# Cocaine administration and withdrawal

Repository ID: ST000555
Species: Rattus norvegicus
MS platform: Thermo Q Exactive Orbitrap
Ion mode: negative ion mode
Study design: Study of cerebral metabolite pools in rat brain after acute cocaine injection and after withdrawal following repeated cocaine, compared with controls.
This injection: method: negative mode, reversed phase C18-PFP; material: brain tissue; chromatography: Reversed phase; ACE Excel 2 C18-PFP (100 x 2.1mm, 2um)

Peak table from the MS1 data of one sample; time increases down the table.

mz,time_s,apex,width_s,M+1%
499.2,104,6.0e3,3,-
454.2,104,5.9e3,3,-
400.1,105,3.2e4,2,23
221.1,105,8.2e3,2,-
854.2,105,8.2e3,4,48
362.2,105,2.5e4,2,25
410.2,105,2.0e4,2,23
468.1,105,1.7e4,2,-
469.2,105,8.9e3,2,-
549.2,105,8.7e3,3,-
360.1,105,6.9e3,2,-
383.2,106,2.5e4,2,30
513.9,106,7.3e3,2,-
470.1,106,5.9e3,2,-
131.1,106,2.0e4,2,-
562.2,106,1.9e4,2,24
559.0,106,1.1e4,2,32
261.2,106,6.1e3,2,-
267.1,107,3.3e4,2,23
541.8,107,2.1e4,3,44
547.1,107,5.6e3,2,-
313.1,107,2.9e4,2,-
542.0,107,2.3e4,3,41
544.0,107,1.1e4,2,-
510.1,108,8.0e3,3,36
352.1,108,5.7e3,2,-
545.0,108,2.3e4,2,31
473.2,108,6.1e3,3,-
550.0,108,6.0e3,4,-
200.2,108,5.8e3,2,-
661.9,109,2.8e4,2,-
458.2,109,1.7e4,2,-
593.3,109,1.4e4,2,-
739.0,109,1.3e4,2,39
684.1,109,1.2e4,2,44
977.1,109,1.2e4,2,78
467.2,109,8.4e3,3,-
551.1,109,8.3e3,3,-
902.4,109,7.2e3,3,-
607.3,109,3.5e4,2,24
202.1,109,3.1e4,2,18
900.0,109,2.5e4,2,70
609.3,109,1.8e4,2,42
390.0,109,1.8e4,2,23
130.1,109,1.7e4,3,-
600.0,109,1.3e4,2,41
190.1,109,8.6e3,2,-
395.2,110,1.8e4,2,25
573.5,110,6.0e3,2,-
524.4,110,6.0e3,3,-
711.9,110,6.5e3,3,-
652.9,110,1.8e4,3,-
153.1,110,9.9e3,3,-
419.2,110,9.2e3,2,42
589.1,110,5.6e3,6,-
187.1,111,9.1e3,2,-
374.2,111,8.7e3,4,-
444.1,111,7.4e3,2,-
759.0,111,1.5e4,2,-
443.2,111,1.4e4,2,-
341.1,111,1.3e4,2,-
240.1,111,9.9e3,2,-
189.0,111,6.8e3,1,-
436.2,112,1.8e4,3,29
593.1,112,1.3e4,2,37
270.1,112,9.8e3,2,-
386.1,112,6.2e3,2,-
615.2,112,5.6e3,2,-
352.1,113,1.5e4,2,26
544.0,113,6.5e3,3,-
541.9,113,1.3e4,2,-
775.1,113,6.9e3,2,60
381.2,113,5.7e3,4,-
356.0,114,3.6e4,2,18
499.2,114,9.3e3,2,34
241.0,114,7.9e3,2,-
602.2,114,5.7e3,2,-
331.1,115,1.1e4,2,-
332.2,115,9.8e3,2,-
649.0,115,6.4e3,4,-
239.1,115,5.9e3,4,-
551.2,115,1.5e4,3,38
526.3,115,1.1e4,2,46
315.2,115,7.5e3,3,-
218.0,116,3.5e4,2,-
215.2,116,1.9e4,2,-
521.3,116,1.7e4,2,34
367.3,116,1.3e4,4,-
596.3,116,1.2e4,2,36
231.2,116,1.1e4,2,-
364.1,116,1.0e4,2,-
154.1,116,9.5e3,3,-
523.3,116,8.5e3,4,-
619.3,116,7.7e3,2,44
617.3,116,7.6e3,2,-
498.7,116,7.5e3,3,-
387.2,116,7.0e3,3,-
413.1,116,6.5e3,5,-
458.2,116,5.6e3,3,-
618.4,116,5.6e3,4,-
386.3,116,5.6e3,3,-
345.0,116,3.6e4,2,22
187.3,116,3.2e4,2,-
245.1,116,2.6e4,2,-
540.4,116,1.6e4,2,-
240.2,116,1.4e4,2,-
385.2,116,1.2e4,2,-
541.5,116,1.2e4,3,-
192.1,116,9.9e3,4,-
234.2,116,9.7e3,3,-
716.3,116,9.6e3,2,49
383.2,116,8.7e3,2,-
359.2,116,8.7e3,5,-
457.1,116,8.0e3,2,-
298.2,116,7.8e3,2,-
311.2,116,7.6e3,3,-
560.3,116,7.4e3,3,-
476.2,116,6.3e3,4,-
360.2,116,5.8e3,4,-
170.1,116,5.7e3,3,-
314.2,116,1.7e4,3,-
210.1,116,9.5e3,3,-
940.4,116,8.0e3,4,-
744.1,116,6.2e3,4,71
572.3,116,6.1e3,3,-
235.1,116,6.0e3,3,-
473.3,116,5.7e3,3,-
842.3,116,5.6e3,7,-
563.1,117,2.4e4,2,24
259.1,117,1.0e4,2,30
729.0,117,8.7e3,3,-
524.3,117,6.7e3,2,-
318.3,117,6.1e3,4,-
337.1,117,6.1e3,3,-
342.1,117,5.9e3,4,-
336.3,117,5.8e3,3,-
736.2,117,5.6e3,4,-
369.2,117,3.7e4,3,36
293.1,117,2.8e4,2,22
322.1,117,2.6e4,2,-
536.1,117,1.3e4,3,55
691.3,117,1.2e4,3,-
486.9,117,1.2e4,3,-
356.1,117,1.1e4,3,-
326.2,117,1.1e4,3,-
418.2,117,1.0e4,2,-
605.1,117,1.0e4,3,-
556.2,117,8.4e3,3,-
338.2,117,7.9e3,2,-
372.2,117,7.5e3,2,-
535.3,117,7.5e3,3,-
312.2,117,6.3e3,3,-
725.1,117,6.2e3,2,-
327.2,117,5.8e3,3,-
917.1,117,5.7e3,3,89
557.2,117,5.7e3,5,-
516.3,118,3.5e4,2,45
147.1,118,2.4e4,2,10
351.2,118,1.6e4,2,-
518.2,118,1.4e4,2,42
308.2,118,1.2e4,3,27
344.1,118,1.1e4,3,-
272.1,118,1.1e4,4,-
438.2,118,1.1e4,3,-
675.2,118,1.0e4,3,56
861.8,118,9.1e3,2,-
587.1,118,8.1e3,3,-
355.2,118,8.0e3,3,-
803.4,118,7.8e3,3,-
722.3,118,6.8e3,4,68
599.1,118,6.2e3,2,-
703.1,118,6.1e3,2,-
494.2,118,5.8e3,3,50
402.1,118,1.3e4,2,-
205.1,118,1.2e4,2,16
388.1,118,1.1e4,2,-
264.1,118,1.0e4,2,-
194.1,118,9.4e3,2,-
459.2,118,7.1e3,3,-
598.2,118,7.0e3,4,-
433.5,118,6.8e3,2,-
339.1,118,6.6e3,2,-
246.2,118,6.4e3,4,-
349.3,118,6.3e3,3,-
201.2,118,5.6e3,3,-
358.2,119,2.6e4,2,-
258.2,119,1.6e4,3,-
387.1,119,1.0e4,3,-
279.1,119,8.5e3,2,-
870.9,119,8.0e3,5,-
574.4,119,6.9e3,3,-
581.1,119,6.7e3,3,-
575.3,119,6.0e3,2,-
811.0,119,5.6e3,3,-
178.2,119,2.5e4,2,-
445.1,119,1.2e4,1,45
285.1,119,1.0e4,2,22
431.2,119,7.8e3,3,-
409.2,119,7.1e3,3,-
295.1,119,6.5e3,2,-
